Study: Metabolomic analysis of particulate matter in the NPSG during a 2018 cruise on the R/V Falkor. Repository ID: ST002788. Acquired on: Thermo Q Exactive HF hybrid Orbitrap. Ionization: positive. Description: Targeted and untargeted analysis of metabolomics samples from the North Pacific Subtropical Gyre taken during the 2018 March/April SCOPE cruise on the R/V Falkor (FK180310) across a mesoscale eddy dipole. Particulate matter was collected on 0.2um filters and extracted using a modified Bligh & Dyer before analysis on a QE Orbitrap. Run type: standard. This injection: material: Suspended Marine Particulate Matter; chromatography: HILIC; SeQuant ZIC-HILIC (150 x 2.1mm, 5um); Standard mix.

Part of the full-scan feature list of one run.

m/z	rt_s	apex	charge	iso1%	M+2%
496.918	756	3.7e4	-	-	-
222.170	756	3.5e4	-	-	-
151.123	756	3.5e4	-	-	-
123.111	756	6.2e4	-	-	-
152.082	757	4.9e4	-	-	-
647.884	757	3.9e4	-	-	-
500.949	758	4.1e4	-	-	-
332.207	758	3.9e4	-	-	-
83.050	758	3.3e4	-	-	-
83.086	758	2.8e4	-	-	-
292.139	758	2.6e4	-	-	-
147.117	759	4.3e4	-	-	-
165.127	759	3.8e4	-	-	-
65.012	760	3.7e4	-	-	-
73.065	761	4.6e4	-	-	-
186.160	761	4.3e4	-	-	-
246.134	762	4.0e4	-	-	-
415.982	762	3.5e4	-	-	-
353.981	763	4.1e4	-	-	-
320.170	763	3.8e4	-	-	-
173.117	763	3.7e4	-	-	-
439.995	763	2.7e4	-	-	-
218.003	764	4.9e4	-	-	-
499.952	764	4.7e4	-	-	-
273.133	764	3.7e4	-	-	-
382.243	764	2.8e4	-	-	-
243.016	765	5.1e4	-	-	-
167.071	765	5.0e4	-	-	-
124.025	765	4.9e4	-	-	-
220.118	765	3.7e4	-	-	-
178.123	765	3.1e4	-	-	-
210.113	765	3.0e4	-	-	-
60.058	766	3.0e4	-	-	-
290.269	766	4.4e4	-	-	-
193.046	766	4.3e4	-	-	-
142.086	766	3.5e4	-	-	-
311.185	767	4.9e4	-	-	-
143.003	767	3.4e4	-	-	-
114.055	767	3.0e4	-	-	-
198.025	768	5.3e4	-	-	-
